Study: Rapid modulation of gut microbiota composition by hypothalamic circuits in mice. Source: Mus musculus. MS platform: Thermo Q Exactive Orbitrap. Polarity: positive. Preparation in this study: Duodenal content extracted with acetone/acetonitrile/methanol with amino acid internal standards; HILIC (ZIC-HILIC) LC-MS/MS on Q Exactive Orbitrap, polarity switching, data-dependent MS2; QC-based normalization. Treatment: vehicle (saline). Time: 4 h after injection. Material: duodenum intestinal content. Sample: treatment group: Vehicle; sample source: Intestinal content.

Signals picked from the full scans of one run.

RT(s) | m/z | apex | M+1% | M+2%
441 | 102.0662 | 1.4e6 | - | -
441 | 265.1544 | 1.1e6 | - | -
441 | 99.0916 | 1.1e6 | - | -
441 | 378.2383 | 5.7e5 | 21 | -
441 | 369.3511 | 2.1e5 | - | -
441 | 372.3103 | 1.5e5 | - | -
441 | 170.0924 | 1.1e5 | - | -
441 | 786.5264 | 7.4e4 | - | -
441 | 61.0414 | 7.3e4 | - | -
441 | 62.0369 | 6.6e4 | - | -
441 | 153.0658 | 5.9e4 | - | -
441 | 123.0589 | 5.1e4 | - | -
441 | 80.0369 | 4.7e4 | - | -
441 | 73.0841 | 3.4e4 | - | -
445 | 112.0505 | 1.3e6 | - | -
445 | 499.2873 | 5.4e5 | - | -
445 | 235.1109 | 4.8e5 | - | -
445 | 187.1078 | 1.6e5 | - | -
445 | 169.1334 | 1.2e5 | - | -
445 | 176.1280 | 1.0e5 | - | -
445 | 526.3062 | 6.9e4 | - | -
445 | 158.0812 | 5.3e4 | - | -
448 | 106.0685 | 1.3e6 | - | -
448 | 210.1124 | 1.3e6 | - | -
448 | 222.0971 | 8.5e5 | - | -
448 | 204.0866 | 5.8e5 | - | -
448 | 181.0971 | 2.4e5 | - | -
448 | 148.0968 | 2.2e5 | - | -
448 | 151.0865 | 1.9e5 | - | -
448 | 540.3753 | 1.7e5 | - | -
448 | 760.5115 | 1.7e5 | - | -
448 | 186.0761 | 1.4e5 | - | -
448 | 85.0277 | 1.2e5 | - | -
448 | 410.2085 | 1.2e5 | - | -
448 | 220.0998 | 9.9e4 | - | -
448 | 122.0600 | 8.9e4 | - | -
448 | 300.2891 | 8.7e4 | - | -
448 | 125.1073 | 6.7e4 | - | -
448 | 195.0876 | 6.4e4 | - | -
448 | 122.0844 | 5.1e4 | - | -
451 | 427.2912 | 1.4e6 | - | -
451 | 152.1070 | 9.8e5 | - | -
451 | 441.3068 | 6.2e5 | 28 | -
451 | 126.0549 | 4.0e5 | - | -
451 | 171.1491 | 2.5e5 | - | -
451 | 121.0648 | 2.3e5 | - | -
451 | 158.1539 | 1.9e5 | - | -
451 | 136.0757 | 1.7e5 | - | -
451 | 144.0656 | 1.5e5 | - | -
451 | 215.1388 | 1.4e5 | - | -
451 | 144.0802 | 1.3e5 | - | -
455 | 415.2911 | 9.7e5 | 18 | -
455 | 221.0953 | 8.5e5 | - | -
455 | 374.2533 | 8.1e5 | - | -
455 | 532.2938 | 6.4e5 | - | -
455 | 206.0923 | 5.3e5 | - | -
455 | 73.0761 | 4.9e5 | - | -
455 | 202.1437 | 4.4e5 | - | -
455 | 279.0795 | 3.6e5 | - | -
455 | 94.0651 | 3.2e5 | - | -
455 | 525.3029 | 2.7e5 | - | -
455 | 124.0757 | 2.2e5 | - | -
455 | 439.2906 | 2.0e5 | - | -
455 | 190.1436 | 1.9e5 | - | -
455 | 267.1448 | 1.9e5 | - | -
455 | 113.0345 | 1.8e5 | - | -
455 | 194.1652 | 1.7e5 | - | -
455 | 182.0813 | 1.0e5 | - | -
455 | 157.0972 | 8.6e4 | - | -
455 | 103.0695 | 8.2e4 | - | -
455 | 199.1805 | 7.7e4 | - | -
455 | 514.2832 | 6.0e4 | - | -
455 | 294.2272 | 5.3e4 | - | -
455 | 227.1389 | 5.2e4 | - | -
455 | 183.1127 | 4.4e4 | - | -
455 | 476.3072 | 4.1e4 | - | -
458 | 316.2227 | 1.3e6 | - | -
458 | 84.0574 | 1.2e6 | - | -
458 | 116.0706 | 8.6e5 | - | -
458 | 60.0447 | 8.5e5 | - | -
458 | 72.0808 | 7.2e5 | - | -
458 | 362.2091 | 7.0e5 | 18 | -
458 | 79.0291 | 5.9e5 | - | -
458 | 122.0964 | 5.4e5 | - | -
458 | 88.0392 | 4.3e5 | - | -
458 | 110.0600 | 4.2e5 | - | -
458 | 83.0406 | 4.0e5 | - | -
458 | 130.0499 | 3.9e5 | - | -
458 | 372.2375 | 3.8e5 | 23 | -
458 | 162.0581 | 3.3e5 | - | -
458 | 102.0549 | 2.8e5 | - | -
458 | 168.0767 | 2.5e5 | - | -
458 | 156.1383 | 2.5e5 | - | -
458 | 218.1036 | 2.2e5 | - | -
458 | 70.0651 | 2.1e5 | - | -
458 | 168.0654 | 1.9e5 | - | -
458 | 180.1018 | 1.8e5 | - | -
458 | 172.1330 | 1.8e5 | - | -
458 | 318.2270 | 1.6e5 | - | -
458 | 150.0581 | 1.5e5 | - | -
458 | 195.1227 | 1.5e5 | - | -
458 | 169.0970 | 1.4e5 | - | -
458 | 83.0692 | 1.1e5 | - | -
458 | 124.1001 | 1.0e5 | - | -
458 | 82.0526 | 9.6e4 | - | -
458 | 788.6063 | 9.5e4 | - | -
458 | 517.3295 | 8.9e4 | - | -
458 | 96.0574 | 8.5e4 | - | -
458 | 106.0524 | 8.5e4 | - | -
458 | 201.1232 | 8.5e4 | - | -
458 | 179.0637 | 8.2e4 | - | -
458 | 388.2534 | 8.1e4 | - | -
458 | 134.0811 | 7.6e4 | - | -
458 | 228.1957 | 7.4e4 | - | -
458 | 115.0631 | 5.4e4 | - | -
458 | 226.1072 | 5.4e4 | - | -
458 | 180.0655 | 5.4e4 | - | -
458 | 256.2633 | 5.0e4 | - | -
458 | 136.1121 | 4.9e4 | - | -
461 | 146.9803 | 1.5e6 | 5 | -
461 | 88.0868 | 9.1e5 | - | -
461 | 88.0757 | 7.2e5 | - | -
461 | 98.0600 | 5.7e5 | - | -
461 | 445.2474 | 4.9e5 | - | -
461 | 768.5534 | 3.8e5 | - | -
461 | 304.1022 | 3.3e5 | - | -
461 | 142.0263 | 3.2e5 | - | -
461 | 287.1387 | 2.6e5 | - | -
461 | 86.0599 | 2.6e5 | - | -
461 | 60.0809 | 2.5e5 | - | -
461 | 141.1022 | 2.5e5 | - | -
461 | 293.1492 | 2.3e5 | - | -
461 | 680.3861 | 1.9e5 | - | -
461 | 127.0866 | 1.9e5 | - | -
461 | 514.3595 | 1.9e5 | - | -
461 | 270.1332 | 1.7e5 | - | -
461 | 101.0790 | 1.6e5 | - | -
461 | 158.1174 | 1.6e5 | - | -
461 | 80.0496 | 1.3e5 | - | -
461 | 103.9552 | 1.2e5 | - | -
461 | 128.0705 | 1.2e5 | - | -
461 | 233.1281 | 1.1e5 | - | -
461 | 113.0709 | 1.1e5 | - | -
461 | 143.0816 | 1.1e5 | - | -
461 | 214.1437 | 1.0e5 | - | -
461 | 213.1232 | 9.3e4 | - | -
461 | 209.1283 | 8.1e4 | - | -
461 | 93.0447 | 6.3e4 | - | -
461 | 76.0758 | 6.3e4 | - | -
461 | 130.0611 | 6.2e4 | - | -
461 | 111.0917 | 5.9e4 | - | -
461 | 131.1180 | 5.8e4 | - | -
461 | 154.0975 | 5.1e4 | - | -
461 | 282.2788 | 4.9e4 | - | -
461 | 100.0392 | 4.7e4 | - | -
464 | 263.1421 | 1.2e6 | - | -
464 | 376.2226 | 1.0e6 | 23 | -
464 | 318.1810 | 6.1e5 | - | -
464 | 508.3396 | 3.0e5 | - | -
464 | 125.0709 | 2.9e5 | - | -
464 | 174.1235 | 2.7e5 | - | -
464 | 194.0481 | 2.4e5 | - | -
464 | 302.1959 | 2.3e5 | - | -
464 | 288.1803 | 1.4e5 | - | -
464 | 69.0448 | 7.6e4 | - | -
464 | 225.1231 | 7.2e4 | - | -
468 | 204.1229 | 1.3e6 | 12 | -
468 | 188.1279 | 8.0e5 | - | -
468 | 371.3261 | 3.4e5 | - | -
468 | 348.1943 | 1.6e5 | - | -
468 | 447.2617 | 1.5e5 | - | -
468 | 122.0270 | 1.4e5 | - | -
468 | 131.0896 | 1.3e5 | - | -
468 | 170.1174 | 1.2e5 | - | -
468 | 112.0869 | 1.1e5 | - | -
468 | 230.1861 | 1.1e5 | - | -
468 | 167.0814 | 7.0e4 | - | -
468 | 92.0368 | 6.2e4 | - | -
471 | 160.1422 | 1.5e6 | - | -
471 | 233.1494 | 1.2e6 | - | -
471 | 160.1870 | 1.1e6 | - | -
471 | 160.1244 | 1.1e6 | - | -
471 | 110.0200 | 9.0e5 | - | -
471 | 240.1227 | 7.3e5 | - | -
471 | 101.0597 | 5.8e5 | - | -
471 | 70.0652 | 2.8e5 | - | -
471 | 476.2765 | 2.5e5 | - | -
471 | 274.1757 | 2.1e5 | - | -
471 | 230.1516 | 2.1e5 | - | -
471 | 394.1795 | 1.6e5 | - | -
471 | 83.0663 | 1.5e5 | - | -
471 | 131.5334 | 9.9e4 | - | -
474 | 196.0968 | 1.5e6 | - | -
474 | 343.2950 | 1.5e6 | - | -
474 | 128.0818 | 1.4e6 | - | -
474 | 314.2068 | 1.1e6 | - | -
474 | 160.0779 | 8.4e5 | - | -
474 | 185.1284 | 4.7e5 | - | -
474 | 171.1129 | 4.2e5 | - | -
474 | 160.1464 | 2.6e5 | - | -
474 | 449.2758 | 2.4e5 | - | -
474 | 267.1336 | 2.4e5 | - | -
474 | 152.0569 | 2.1e5 | - | -
474 | 110.5218 | 1.5e5 | - | -
474 | 184.9854 | 1.5e5 | - | -
474 | 115.0866 | 1.3e5 | - | -
474 | 67.0292 | 1.1e5 | - | -
474 | 123.0854 | 8.0e4 | - | -
474 | 153.0657 | 7.6e4 | - | -
474 | 409.3135 | 4.6e4 | - | -
474 | 109.0716 | 4.1e4 | - | -
477 | 182.9850 | 1.2e6 | - | -
477 | 109.0760 | 1.2e6 | - | -
477 | 206.0446 | 1.1e6 | - | -
477 | 211.1439 | 1.1e6 | 11 | -
477 | 695.3776 | 1.0e6 | - | -
477 | 316.1751 | 8.9e5 | - | -
477 | 146.1175 | 8.1e5 | - | -
477 | 138.0913 | 8.0e5 | - | -
477 | 401.2755 | 6.3e5 | - | -
477 | 141.1134 | 5.3e5 | - | -
477 | 67.0418 | 4.6e5 | - | -
477 | 64.0160 | 4.4e5 | - | -
477 | 105.0423 | 3.2e5 | - | -
477 | 120.0556 | 2.9e5 | - | -
477 | 121.0648 | 2.7e5 | - | -
477 | 138.0550 | 2.7e5 | - | -
477 | 247.1438 | 2.5e5 | - | -
477 | 79.9898 | 1.6e5 | - | -
477 | 435.2606 | 1.6e5 | - | -
477 | 139.0865 | 1.6e5 | - | -
477 | 473.2753 | 1.5e5 | - | -
477 | 197.0008 | 1.3e5 | - | -
477 | 360.1943 | 1.3e5 | - | -
477 | 176.1278 | 1.2e5 | - | -
477 | 124.0870 | 1.1e5 | - | -
477 | 344.2274 | 1.1e5 | - | -
477 | 195.1129 | 1.0e5 | - | -
477 | 146.0812 | 1.0e5 | - | -
477 | 111.0553 | 1.0e5 | - | -
477 | 109.5216 | 9.7e4 | - | -
477 | 130.5333 | 8.8e4 | - | -
477 | 111.0202 | 8.7e4 | - | -
477 | 295.1651 | 8.4e4 | - | -
477 | 112.0757 | 8.1e4 | - | -
477 | 145.1083 | 7.9e4 | - | -
477 | 181.9882 | 7.7e4 | - | -
477 | 162.0759 | 7.1e4 | - | -
477 | 377.3237 | 7.0e4 | - | -
477 | 81.0643 | 6.6e4 | - | -
477 | 155.1178 | 6.1e4 | - | -
477 | 97.0760 | 6.1e4 | - | -
477 | 80.0368 | 4.8e4 | - | -
480 | 60.0447 | 7.6e5 | - | -
480 | 445.3017 | 6.0e5 | - | -
480 | 512.3442 | 5.0e5 | - | -
480 | 85.0760 | 3.2e5 | - | -
480 | 155.0814 | 2.2e5 | - | -
480 | 197.1283 | 2.1e5 | - | -
480 | 174.1269 | 2.0e5 | - | -
480 | 150.0775 | 1.3e5 | - | -
480 | 425.2753 | 1.0e5 | - | -
484 | 304.1752 | 1.1e6 | - | -
484 | 130.1087 | 8.0e5 | - | -
484 | 792.5885 | 5.0e5 | 41 | -
484 | 124.0757 | 2.5e5 | - | -
484 | 433.2466 | 1.9e5 | - | -
484 | 84.0663 | 1.5e5 | - | -
484 | 224.0115 | 1.5e5 | - | -
484 | 83.0674 | 1.1e5 | - | -
487 | 384.1145 | 1.2e6 | - | -
487 | 346.2331 | 4.7e5 | - | -
487 | 794.6043 | 4.6e5 | - | -
487 | 413.2754 | 2.5e5 | - | -
490 | 768.5526 | 5.0e5 | - | -
490 | 387.2597 | 3.6e5 | - | -
490 | 174.1488 | 3.2e5 | - | -
490 | 431.2859 | 2.1e5 | - | -
490 | 184.0648 | 1.2e5 | - | -
494 | 302.2071 | 1.4e6 | 13 | -
494 | 217.1545 | 8.0e5 | - | -
494 | 87.5099 | 4.9e5 | - | -
494 | 83.0812 | 3.4e5 | - | -
494 | 463.2560 | 2.2e5 | - | -
494 | 140.0817 | 1.4e5 | - | -
497 | 399.2598 | 5.8e5 | 21 | -
497 | 184.0722 | 1.5e5 | - | -
500 | 772.5841 | 1.3e6 | - | -
500 | 800.6149 | 4.5e5 | - | -
500 | 87.3975 | 3.1e5 | - | -
504 | 84.2828 | 1.1e6 | - | -
504 | 215.1388 | 9.1e5 | - | -
507 | 104.0965 | 8.2e5 | - | -
507 | 695.3779 | 6.0e5 | - | -
507 | 104.0950 | 5.3e5 | - | -
507 | 104.0923 | 5.2e5 | - | -
507 | 429.2712 | 3.2e5 | - | -
507 | 92.0021 | 1.6e5 | - | -
510 | 263.1386 | 1.4e6 | 14 | -
510 | 139.1178 | 1.3e6 | - | -
513 | 104.0995 | 1.2e6 | - | -
513 | 104.1245 | 6.4e5 | - | -
513 | 104.0886 | 6.0e5 | - | -
513 | 75.0310 | 3.8e5 | - | -
513 | 205.1198 | 2.1e5 | - | -
516 | 240.1016 | 1.3e6 | - | -
516 | 366.2019 | 1.3e6 | - | -
516 | 140.0705 | 2.3e5 | - | -
516 | 70.0649 | 2.1e5 | - | -
519 | 74.0964 | 1.4e6 | - | -
519 | 144.0808 | 1.3e6 | - | -
519 | 813.6838 | 1.3e6 | 47 | -
519 | 112.0505 | 1.1e6 | - | -
519 | 182.9850 | 1.0e6 | - | -
519 | 555.3095 | 8.8e5 | - | -
519 | 811.6678 | 8.7e5 | - | -
519 | 288.1915 | 8.3e5 | - | -
519 | 110.0199 | 7.8e5 | - | -
519 | 146.9803 | 7.0e5 | - | -
519 | 76.0757 | 6.6e5 | - | -
519 | 326.2070 | 6.3e5 | - | -
519 | 67.0418 | 5.8e5 | - | -
519 | 320.1632 | 3.4e5 | - | -
519 | 385.2440 | 2.9e5 | - | -
519 | 171.1128 | 2.5e5 | - | -
519 | 186.1125 | 2.0e5 | - | -
519 | 129.1047 | 2.0e5 | - | -
519 | 128.1071 | 1.8e5 | - | -
519 | 235.1109 | 1.8e5 | - | -
519 | 82.0418 | 1.8e5 | - | -
519 | 408.3102 | 1.3e5 | - | -
523 | 312.1911 | 9.7e5 | - | -
523 | 72.0808 | 8.0e5 | - | -
523 | 389.2389 | 7.2e5 | - | -
523 | 403.2545 | 7.1e5 | - | -
523 | 231.1700 | 6.8e5 | - | -
523 | 108.0682 | 6.6e5 | - | -
523 | 79.0291 | 6.0e5 | - | -
523 | 504.2814 | 5.8e5 | - | -
523 | 415.2545 | 4.6e5 | - | -
523 | 122.0963 | 4.3e5 | - | -
523 | 142.1227 | 3.0e5 | - | -
523 | 831.6942 | 2.8e5 | - | -
523 | 522.3282 | 2.7e5 | - | -
523 | 168.0767 | 2.6e5 | - | -
523 | 115.0865 | 2.5e5 | - | -
523 | 146.0706 | 2.3e5 | - | -
523 | 124.0586 | 2.1e5 | - | -
523 | 62.0602 | 2.0e5 | - | -
523 | 407.2283 | 1.9e5 | - | -
523 | 531.3091 | 1.7e5 | - | -
523 | 445.2654 | 1.7e5 | - | -
523 | 79.9897 | 1.6e5 | - | -
523 | 195.1226 | 1.5e5 | - | -
523 | 125.0710 | 1.5e5 | - | -
523 | 364.1876 | 1.5e5 | - | -
523 | 329.3239 | 1.4e5 | - | -
523 | 81.0468 | 1.4e5 | - | -
523 | 73.0760 | 1.3e5 | - | -
523 | 354.3363 | 1.2e5 | - | -
526 | 150.0773 | 1.5e6 | - | -
526 | 359.2283 | 1.1e6 | 10 | -
526 | 320.2063 | 1.1e6 | - | -
526 | 300.1913 | 1.1e6 | - | -
526 | 731.6055 | 1.0e6 | - | -
526 | 442.2656 | 8.7e5 | - | -
526 | 717.5892 | 7.3e5 | - | -
526 | 141.1233 | 4.3e5 | - | -
526 | 147.1146 | 3.3e5 | - | -
526 | 184.0651 | 3.1e5 | - | -
526 | 136.0755 | 1.7e5 | - | -
526 | 111.0202 | 9.3e4 | - | -
526 | 81.0252 | 6.3e4 | - | -
526 | 81.0644 | 5.5e4 | - | -
529 | 146.1124 | 5.8e5 | - | -
529 | 217.1545 | 1.6e5 | - | -
532 | 114.0914 | 1.0e6 | - | -
532 | 560.3076 | 6.9e5 | 33 | -
532 | 456.2814 | 6.3e5 | - | -
532 | 130.1086 | 5.9e5 | - | -
532 | 132.1381 | 5.7e5 | - | -
532 | 88.0757 | 5.3e5 | - | -
532 | 360.2125 | 5.1e5 | - | -
532 | 104.0788 | 3.6e5 | - | -
532 | 157.0972 | 3.1e5 | - | -
532 | 200.1645 | 2.2e5 | - | -
532 | 158.1175 | 2.2e5 | - | -
532 | 197.1283 | 2.1e5 | - | -
532 | 180.1018 | 1.9e5 | - | -
532 | 194.1175 | 1.8e5 | - | -
532 | 192.1018 | 1.7e5 | - | -
532 | 170.1176 | 1.6e5 | - | -
532 | 246.1333 | 1.6e5 | - | -
532 | 391.2008 | 1.4e5 | - | -
532 | 182.0480 | 1.2e5 | - | -
532 | 601.3344 | 1.1e5 | - | -
532 | 474.2920 | 8.3e4 | - | -
536 | 233.1495 | 1.3e6 | - | -
536 | 86.0964 | 1.3e6 | - | -
536 | 170.0812 | 8.3e5 | - | -
